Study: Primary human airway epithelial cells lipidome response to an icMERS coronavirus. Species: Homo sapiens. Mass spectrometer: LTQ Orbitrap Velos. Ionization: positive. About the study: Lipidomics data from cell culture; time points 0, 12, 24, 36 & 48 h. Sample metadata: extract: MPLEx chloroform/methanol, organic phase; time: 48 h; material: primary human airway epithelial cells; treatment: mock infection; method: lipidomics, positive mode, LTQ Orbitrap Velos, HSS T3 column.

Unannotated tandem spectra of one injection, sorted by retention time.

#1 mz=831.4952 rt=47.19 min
strong (>30%): 282.9634 549.5536 571.5135
medium (5-30%): 589.5488

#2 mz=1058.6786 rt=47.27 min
strong (>30%): 572.5815
medium (5-30%): 554.6240 734.7605 896.7711 973.5863 1040.9855
weak (<5%): 536.6917 897.7950 1040.1840

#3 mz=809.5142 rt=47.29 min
strong (>30%): 724.5498 750.6637 791.8271
medium (5-30%): 184.0302 550.7217 553.3365 563.6044 624.8662 626.7507 663.9763 678.6344 697.8062 711.8083 749.5776 751.7150 753.5001 788.0980 792.7615

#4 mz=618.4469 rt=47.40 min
strong (>30%): 280.1775 339.3209
medium (5-30%): 308.2138 600.5129
weak (<5%): 182.1605

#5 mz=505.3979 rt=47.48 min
strong (>30%): 487.5700
medium (5-30%): 108.0766 137.1605 225.2433 274.2923 359.3703 367.3531 377.3065 445.4812 446.4291 449.5180 479.5294 488.5880 497.0006
weak (<5%): 108.8623 193.1534 296.8398 331.8647

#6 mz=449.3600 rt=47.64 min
strong (>30%): 85.0830 141.1497 142.1118 289.2921 290.2306 291.1919 308.2143 309.2362 431.4120
medium (5-30%): 99.1103 100.1048 143.0965 149.0141 307.2167 389.3419 391.4061 413.4762 432.4674

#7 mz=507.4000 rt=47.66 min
strong (>30%): 489.4872
medium (5-30%): 225.1022 253.0683 447.2903 448.7469 449.4332 450.1252 451.3573 471.5090 477.4212 490.3976
weak (<5%): 197.0671 345.3569 419.4665

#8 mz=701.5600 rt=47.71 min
strong (>30%): 184.0101
medium (5-30%): 641.5412 642.5317 683.6334

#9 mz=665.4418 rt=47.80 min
strong (>30%): 540.5828 541.6213 607.4342 647.6882
medium (5-30%): 471.4810 492.5054 519.7368 580.3292 605.8113 609.6609 629.6165 630.6487 646.9966 648.7391 656.9617
weak (<5%): 477.4620 501.6006 638.1186

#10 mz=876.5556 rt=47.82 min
strong (>30%): 791.6926 818.6228 858.6055 859.5192 860.1201
medium (5-30%): 287.0404 301.1136 455.3845 566.3376 594.3895 616.6871 691.7560 726.7168 789.6404 799.7322 816.2174 817.0874 832.5858

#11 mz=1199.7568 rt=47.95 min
strong (>30%): 879.7416
medium (5-30%): 498.2520 575.7860 607.3219 623.6783 737.8588 753.8485 804.1576 819.5498 831.6298 845.4814 873.7708 957.9430 968.3149 1025.4607 1089.6744 1119.6464 1181.7688

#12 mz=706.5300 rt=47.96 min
strong (>30%): 184.0729
medium (5-30%): 185.0766 186.0772
